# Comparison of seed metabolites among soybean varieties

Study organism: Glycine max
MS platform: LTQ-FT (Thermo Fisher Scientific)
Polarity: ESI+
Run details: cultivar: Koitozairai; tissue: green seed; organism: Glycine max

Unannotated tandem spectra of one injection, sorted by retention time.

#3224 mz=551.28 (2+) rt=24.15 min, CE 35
>33%: m/z 324.27; 470.04; 778.36; 813.22
8-33%: m/z 373.34; 380.10; 389.53; 460.99; 470.74; 494.81; 779.54; 795.09
<8%: m/z 283.48; 292.18; 364.15; 371.07; 388.78; 438.49; 439.40; 466.06; 466.80; 495.58; 583.28; 615.16; 796.18; 814.59; 859.48; 988.53; 989.47

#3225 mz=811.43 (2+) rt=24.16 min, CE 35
>33%: m/z 679.90; 680.58; 736.40; 737.10
8-33%: m/z 666.05; 667.00; 722.71; 727.66; 738.08; 788.16; 789.19; 793.65; 994.52; 1065.54; 1164.59; 1165.60; 1166.65; 1221.65; 1222.59
<8%: m/z 308.37; 439.06; 456.25; 671.31; 681.67; 723.63; 728.40; 780.44; 793.03; 995.60; 1066.52; 1223.71

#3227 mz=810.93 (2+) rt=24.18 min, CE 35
>33%: m/z 679.85; 680.56; 736.64
8-33%: m/z 665.92; 666.52; 722.65; 737.62; 788.09; 1164.66; 1165.59; 1221.64
<8%: m/z 671.45; 723.75; 727.67; 789.10; 793.01; 793.98; 994.48; 1065.43; 1066.42; 1166.80; 1222.74

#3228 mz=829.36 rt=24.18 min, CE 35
>33%: m/z 338.98; 471.34; 551.17; 566.55; 587.10; 603.99; 605.44; 731.15; 773.81; 792.72; 793.39; 810.06; 811.33
8-33%: m/z 303.10; 318.14; 320.76; 327.22; 341.40; 357.42; 396.10; 418.95; 444.29; 455.18; 474.67; 491.45; 509.11; 527.33; 537.41; 569.18; 580.86; 678.73; 757.41; 775.29; 803.58; 804.95; 807.49

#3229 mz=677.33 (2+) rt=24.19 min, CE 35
>33%: m/z 596.28; 813.19; 975.22
8-33%: m/z 194.26; 247.11; 324.88; 378.54; 410.32; 427.51; 430.41; 431.79; 498.18; 583.55; 598.20; 608.06; 615.63; 632.30; 633.42; 657.17; 658.27; 976.43; 1029.32; 1107.05
<8%: m/z 244.31; 269.22; 379.14; 418.72; 420.64; 439.27; 447.40; 548.39; 558.24; 618.57; 641.22; 950.05; 1227.36

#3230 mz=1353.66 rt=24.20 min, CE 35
>33%: m/z 439.32; 597.38; 615.32; 633.10
8-33%: m/z 421.40; 457.46; 579.34; 598.90; 632.03; 651.07; 675.66; 685.26; 699.24; 703.58; 783.69; 817.24; 825.46; 835.41; 852.97; 879.58; 975.29; 1191.25; 1271.68; 1317.62
<8%: m/z 398.94; 403.16; 423.25; 487.01; 517.83; 541.42; 561.48; 1011.46; 1023.93; 1029.16; 1201.58; 1272.96

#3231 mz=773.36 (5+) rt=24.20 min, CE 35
>33%: m/z 941.72
8-33%: m/z 753.69; 929.97; 942.57
<8%: m/z 904.69; 905.61; 917.15; 924.60; 929.37; 930.69; 934.45; 937.24; 938.31

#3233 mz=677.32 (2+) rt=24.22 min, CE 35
>33%: m/z 975.22
8-33%: m/z 247.11; 379.03; 539.53; 607.82; 650.92; 658.41; 813.02; 976.18; 1028.78; 1107.17
<8%: m/z 240.91; 342.87; 363.49; 380.97; 408.98; 463.14; 497.53; 501.12; 559.76; 569.77; 600.53; 603.53; 615.23; 617.04; 617.81; 627.71; 633.03; 659.22; 729.33; 833.67; 844.99; 854.34; 869.67; 998.34; 1145.17

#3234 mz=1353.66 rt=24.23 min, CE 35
>33%: m/z 421.51; 439.44; 457.42; 597.14; 615.19; 1319.40
8-33%: m/z 391.24; 403.47; 405.29; 423.17; 438.12; 535.20; 579.42; 613.41; 632.66; 643.48; 703.50; 729.46; 786.78; 810.64; 817.14; 853.17; 975.91; 1105.90; 1114.66; 1130.00; 1172.24; 1191.15; 1272.07; 1289.61; 1309.29; 1310.72
<8%: m/z 598.84; 835.47; 1127.48; 1165.41

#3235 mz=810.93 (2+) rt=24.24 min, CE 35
>33%: m/z 680.16; 736.68
8-33%: m/z 665.95; 681.13; 722.39; 723.17; 737.58; 788.14; 793.71; 1065.64; 1164.56; 1165.62
<8%: m/z 308.31; 666.62; 679.38; 727.69; 789.09; 793.00; 994.44; 1066.59; 1166.69; 1221.75; 1222.67

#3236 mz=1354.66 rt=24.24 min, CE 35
>33%: m/z 439.54; 457.45; 615.37
8-33%: m/z 381.54; 421.46; 597.42; 598.55; 616.61; 852.98; 1191.19; 1272.39
<8%: m/z 395.35; 412.53; 420.27; 440.47; 443.44; 473.61; 478.43; 551.36; 571.11; 579.47; 580.14; 633.61; 650.98; 703.14; 723.73; 812.98; 818.80; 835.56; 854.32; 880.56; 1005.18; 1011.70; 1064.44; 1206.77; 1289.42

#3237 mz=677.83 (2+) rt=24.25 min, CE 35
>33%: m/z 975.23
8-33%: m/z 247.12; 379.00; 587.32; 976.19
<8%: m/z 229.22; 380.12; 421.33; 425.70; 456.96; 504.48; 553.42; 603.59; 605.16; 640.28; 660.46; 813.22; 815.35; 833.31; 954.67; 961.17; 979.35; 1106.92; 1207.47

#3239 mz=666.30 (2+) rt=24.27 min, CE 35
>33%: m/z 469.08; 593.10; 847.25; 1023.12
8-33%: m/z 406.27; 415.17; 424.29; 502.92; 511.93; 542.17; 563.22; 581.08; 593.74; 811.28; 829.19; 937.15; 1024.08
<8%: m/z 230.96; 291.03; 300.04; 305.21; 388.14; 397.29; 437.34; 455.16; 497.31; 564.18; 575.50; 599.02; 630.70; 774.96; 775.83; 848.23; 1083.00

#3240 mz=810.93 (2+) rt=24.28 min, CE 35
>33%: m/z 679.85; 736.72
8-33%: m/z 666.25; 680.60; 722.69; 737.68; 788.24; 1065.60; 1164.62; 1165.68; 1221.64
<8%: m/z 308.24; 666.99; 727.66; 780.42; 789.13; 793.10; 794.31; 994.47; 1066.54; 1222.72

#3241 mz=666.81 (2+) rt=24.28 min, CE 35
>33%: m/z 469.07; 503.21; 593.14; 1023.08
8-33%: m/z 406.23; 415.42; 469.72; 512.02; 585.03; 775.24; 847.18; 1024.20
<8%: m/z 309.22; 379.15; 397.17; 424.00; 437.36; 455.27; 497.06; 542.14; 575.66; 580.94; 594.10; 599.12; 631.14; 811.22; 812.25; 829.24; 848.09; 937.09; 938.05

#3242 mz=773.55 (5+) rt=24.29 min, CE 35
>33%: m/z 941.96
8-33%: m/z 929.75; 941.23
<8%: m/z 753.74; 905.74; 924.28; 934.52; 938.36

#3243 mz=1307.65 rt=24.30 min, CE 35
>33%: m/z 1094.24; 1150.89; 1200.75; 1210.03; 1221.54; 1223.20; 1227.63; 1245.21; 1291.70
8-33%: m/z 395.00; 437.14; 647.36; 671.16; 761.17; 1066.96; 1079.52; 1160.93; 1189.97; 1214.71; 1216.57; 1234.38; 1239.23; 1254.98; 1257.97
<8%: m/z 424.32; 451.72; 526.81; 570.90; 691.63; 895.45; 1174.34

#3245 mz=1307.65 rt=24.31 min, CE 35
>33%: m/z 599.48; 1055.91; 1200.74; 1244.89; 1262.07
8-33%: m/z 644.84; 787.62; 888.05; 981.46; 1145.16; 1155.70; 1185.74; 1227.08; 1241.12; 1270.94; 1276.67
<8%: m/z 598.47; 734.44; 749.12; 930.11; 947.62; 1160.90

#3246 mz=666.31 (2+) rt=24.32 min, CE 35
>33%: m/z 469.11; 593.22
8-33%: m/z 415.22; 502.95; 512.03; 584.87; 599.15; 811.10; 829.39; 847.38; 937.20; 1022.89; 1023.65
<8%: m/z 231.03; 378.80; 406.28; 461.33; 482.06; 494.40; 495.29; 496.48; 497.23; 503.58; 542.28; 563.25; 585.48; 630.44; 631.12; 775.07; 848.27; 1024.48; 1083.02

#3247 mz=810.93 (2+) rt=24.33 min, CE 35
>33%: m/z 680.10; 736.67
8-33%: m/z 665.90; 666.64; 681.15; 722.69; 737.63; 788.15; 1164.63; 1165.62; 1221.68
<8%: m/z 728.02; 736.00; 789.23; 793.16; 794.02; 994.63; 1065.60; 1066.62; 1166.77; 1222.68

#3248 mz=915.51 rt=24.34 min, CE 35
>33%: m/z 421.49; 439.40; 457.29; 597.49; 615.22; 764.98
8-33%: m/z 403.48; 423.53; 553.12; 571.01; 571.63; 579.35; 581.52; 588.13; 588.89; 599.32; 606.66; 617.14
<8%: m/z 405.37; 409.35; 420.68; 424.57; 441.09; 535.39; 600.49; 605.00; 613.17; 633.36; 635.10; 711.40; 728.98; 764.19; 765.69; 767.21; 782.62; 783.49

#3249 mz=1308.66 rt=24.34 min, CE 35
>33%: m/z 1244.91; 1276.72
8-33%: m/z 423.27; 568.75; 599.31; 653.65; 680.46; 810.39; 831.71; 894.60; 925.05; 1145.35; 1155.99; 1160.99; 1162.51; 1166.90; 1202.31; 1206.80; 1225.71; 1228.05; 1246.77; 1249.46; 1273.00; 1275.72; 1290.53
<8%: m/z 411.45; 570.50; 581.21; 633.46; 747.19; 766.99; 819.33; 852.83; 929.21; 1011.03; 1133.31

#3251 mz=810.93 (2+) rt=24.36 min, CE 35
>33%: m/z 680.12; 736.68
8-33%: m/z 666.17; 681.10; 722.57; 737.68; 788.21; 793.81; 1164.64; 1165.66; 1221.64
<8%: m/z 667.21; 723.52; 727.64; 789.10; 792.90; 994.49; 1065.54; 1066.56; 1222.77

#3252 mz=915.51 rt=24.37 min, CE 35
>33%: m/z 421.45; 439.38; 597.26; 615.22
8-33%: m/z 423.48; 442.35; 457.05; 571.47; 579.34; 588.76; 729.45; 764.50; 765.18; 782.29; 783.26
<8%: m/z 347.21; 363.46; 381.29; 413.80; 424.30; 440.93; 441.58; 457.67; 517.44; 535.51; 553.62; 569.27; 581.24; 589.47; 600.02; 617.21; 711.25; 747.65

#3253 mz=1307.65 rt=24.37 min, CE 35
>33%: m/z 1178.57; 1196.91; 1202.10; 1244.99
8-33%: m/z 423.36; 597.29; 671.32; 853.19; 953.01; 1099.79; 1124.83; 1148.14; 1154.21; 1161.41; 1190.95; 1211.40; 1231.19; 1243.40; 1260.18; 1268.07; 1280.53; 1283.12; 1286.92
<8%: m/z 451.35; 640.42; 834.00; 964.16; 980.06; 1010.51; 1121.99; 1160.08

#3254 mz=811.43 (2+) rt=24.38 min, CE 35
>33%: m/z 680.52; 736.67
8-33%: m/z 665.98; 666.60; 679.84; 723.08; 737.57; 788.62; 1164.66; 1165.68
<8%: m/z 308.31; 681.49; 722.41; 727.73; 728.54; 787.88; 793.27; 794.07; 994.56; 1065.59; 1066.63; 1166.65; 1221.62; 1222.70

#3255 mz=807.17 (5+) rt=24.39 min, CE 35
>33%: m/z 983.93; 984.67
8-33%: m/z 787.48; 971.91; 972.66; 975.92; 976.55; 977.36; 980.98
<8%: m/z 788.22; 938.05; 947.47; 951.98; 962.02; 965.17; 966.20; 968.96; 980.18

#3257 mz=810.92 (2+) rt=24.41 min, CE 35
>33%: m/z 680.12; 736.68
8-33%: m/z 665.89; 666.51; 681.12; 722.71; 737.65; 787.94; 788.68; 1164.68; 1165.71; 1221.69
<8%: m/z 308.24; 667.26; 723.76; 727.80; 735.85; 793.20; 793.91; 994.50; 1065.63; 1066.58; 1166.83; 1222.79

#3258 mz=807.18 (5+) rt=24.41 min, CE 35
>33%: m/z 984.20
8-33%: m/z 972.34; 976.10; 976.74; 980.62; 985.07
<8%: m/z 787.53; 947.62; 962.28; 964.86; 967.09; 973.29; 977.48

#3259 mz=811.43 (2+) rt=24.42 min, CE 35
>33%: m/z 736.63
8-33%: m/z 666.18; 679.84; 680.60; 722.65; 737.58; 788.16; 1065.62; 1164.60; 1165.56; 1221.71
<8%: m/z 667.12; 681.46; 723.36; 727.68; 789.10; 793.54; 794.58; 994.48; 995.57; 1066.68; 1166.61; 1222.73

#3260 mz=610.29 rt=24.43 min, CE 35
>33%: m/z 397.24; 448.26
8-33%: m/z 195.10; 365.21; 368.26; 398.28; 436.27; 449.30; 577.32; 578.35
<8%: m/z 174.24; 236.22; 366.24; 395.31; 399.38; 434.32; 450.29; 592.30

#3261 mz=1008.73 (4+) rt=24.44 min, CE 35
>33%: m/z 961.97; 962.68; 984.46; 1216.08; 1217.04; 1306.26; 1311.79; 1312.64
8-33%: m/z 915.64; 928.06; 933.80; 937.42; 940.90; 955.18; 957.65; 959.87; 963.39; 969.16; 970.21; 976.58; 977.50; 985.44; 1153.71; 1154.40; 1160.65; 1183.00; 1202.57; 1207.41; 1212.52; 1242.65; 1244.27; 1249.53; 1250.29; 1288.45; 1302.95; 1303.60

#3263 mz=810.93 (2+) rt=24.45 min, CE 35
>33%: m/z 679.94; 680.58; 736.45; 737.21
8-33%: m/z 666.11; 681.46; 722.67; 788.24; 793.27; 1065.52; 1164.60; 1165.64; 1221.76; 1222.76
<8%: m/z 308.22; 439.20; 538.48; 667.18; 671.55; 723.62; 727.72; 789.16; 794.16; 994.57; 995.56; 1066.59; 1166.65; 1223.73

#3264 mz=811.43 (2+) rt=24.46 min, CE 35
>33%: m/z 679.95; 736.70
8-33%: m/z 665.82; 666.59; 680.71; 722.66; 737.49; 787.96; 788.67; 1164.59; 1165.64; 1221.67
<8%: m/z 723.70; 727.69; 738.14; 792.90; 793.71; 994.51; 995.55; 1065.53; 1066.54; 1166.62; 1222.61; 1223.60

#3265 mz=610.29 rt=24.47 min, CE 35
>33%: m/z 397.35; 448.32
8-33%: m/z 195.17; 236.13; 365.24; 368.28; 396.50; 398.45; 436.13; 449.31; 577.34
<8%: m/z 174.24; 224.22; 366.34; 395.30; 399.46; 434.23; 450.34; 578.38; 592.36; 593.35

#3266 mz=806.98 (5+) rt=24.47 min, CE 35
>33%: m/z 972.42; 976.30; 984.08; 984.75
8-33%: m/z 787.67; 947.37; 977.17
<8%: m/z 781.84; 959.27; 962.60; 964.97; 966.73; 968.67; 969.68; 979.50; 980.34; 981.08; 985.65

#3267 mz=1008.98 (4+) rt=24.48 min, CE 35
>33%: m/z 962.23; 976.87; 980.29; 984.16; 1154.98; 1201.92; 1206.61; 1215.77; 1216.57; 1295.67; 1311.72; 1312.43
8-33%: m/z 868.54; 925.88; 937.77; 943.33; 950.71; 955.22; 956.94; 963.16; 964.48; 971.57; 973.18; 977.76; 1134.93; 1140.13; 1153.65; 1178.71; 1207.25; 1220.00; 1240.68; 1249.54; 1253.79; 1263.04; 1289.71; 1395.07

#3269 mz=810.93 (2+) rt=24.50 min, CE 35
>33%: m/z 680.15; 736.61
8-33%: m/z 666.17; 681.07; 722.44; 723.04; 737.53; 787.90; 793.19; 1065.58; 1164.62; 1165.69; 1221.64
<8%: m/z 308.26; 667.06; 727.73; 788.63; 794.18; 994.61; 1066.52; 1166.64; 1222.66

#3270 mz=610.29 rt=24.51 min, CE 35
>33%: m/z 397.23; 448.26
8-33%: m/z 195.09; 236.12; 365.22; 368.32; 398.29; 436.23; 449.30; 577.27
<8%: m/z 174.14; 366.36; 395.29; 399.45; 578.33; 591.32; 592.45

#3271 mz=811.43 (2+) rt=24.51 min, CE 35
>33%: m/z 680.13; 736.67
8-33%: m/z 666.13; 681.20; 722.74; 737.62; 787.99; 788.90; 1164.61; 1165.70; 1221.66
<8%: m/z 667.11; 723.57; 727.72; 793.16; 994.47; 1065.53; 1066.52; 1166.72; 1222.70; 1223.68
